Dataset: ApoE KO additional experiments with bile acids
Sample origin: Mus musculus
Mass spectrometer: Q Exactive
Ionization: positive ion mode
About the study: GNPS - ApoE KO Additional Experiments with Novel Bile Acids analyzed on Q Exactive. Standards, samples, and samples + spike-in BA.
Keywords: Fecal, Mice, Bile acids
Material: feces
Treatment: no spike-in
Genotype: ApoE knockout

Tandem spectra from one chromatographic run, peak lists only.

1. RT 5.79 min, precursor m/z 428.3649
# Major (>20%)
85.029 164.083 165.091 428.366
# Minor (<20%)
57.071 60.082 69.071 81.071 83.086 95.086 97.101 149.096 166.095 177.091 191.107 203.107 205.122 206.126

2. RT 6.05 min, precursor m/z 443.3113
# Major (>20%)
104.993 443.310
# Minor (<20%)
62.983 123.042 137.058 179.068 181.084 193.083 195.100 197.079 209.078 211.094 223.095 237.110 283.115 295.151 383.291

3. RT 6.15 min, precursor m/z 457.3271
# Major (>20%)
104.993 123.042 457.324
# Minor (<20%)
62.983 119.008 121.063 125.021 137.057 179.068 181.083 193.083 195.099 197.078 237.110 309.712 309.745 397.304

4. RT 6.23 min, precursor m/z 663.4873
# Major (>20%)
115.037 128.032 325.236 334.235 421.268 576.461
# Minor (<20%)
110.022 123.042 359.269 361.274 403.258 435.282 439.204 495.266 530.456 551.330 558.451 645.477

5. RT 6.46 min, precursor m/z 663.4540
# Major (>20%)
57.070 327.078 383.141 439.204 495.266 551.329 607.392
# Minor (<20%)
147.117 251.047 595.512 663.454

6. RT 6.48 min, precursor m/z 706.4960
# Major (>20%)
383.141 439.203 495.266 551.329 607.392
# Minor (<20%)
57.071 327.078 663.454

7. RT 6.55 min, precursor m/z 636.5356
# Major (>20%)
264.269 572.538 636.535
# Minor (<20%)
60.045 81.071 82.066 95.086 250.253 252.268 278.285 282.280 618.617

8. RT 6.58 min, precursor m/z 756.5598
# Major (>20%)
756.559
# Minor (<20%)
186.206 187.981 313.276 502.336 515.230 541.772 617.163

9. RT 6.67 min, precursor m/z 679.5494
# Major (>20%)
679.542
# Minor (<20%)
115.037 339.251 353.264 363.288 587.496

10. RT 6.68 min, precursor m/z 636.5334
# Major (>20%)
636.534
# Minor (<20%)
80.949 82.066 122.058 250.253 252.270 264.269 278.285 282.279 332.294 404.353 572.538 578.512 618.623

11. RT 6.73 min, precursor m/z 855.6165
# Major (>20%)
515.320 855.616
# Minor (<20%)
115.037 185.043 203.053 243.084 259.077 277.090 309.732 309.760 309.788 525.337 682.566 723.854

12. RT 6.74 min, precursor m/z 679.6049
# Major (>20%)
115.037 339.251
# Minor (<20%)
123.042 137.057 197.079 353.266 363.287 587.502
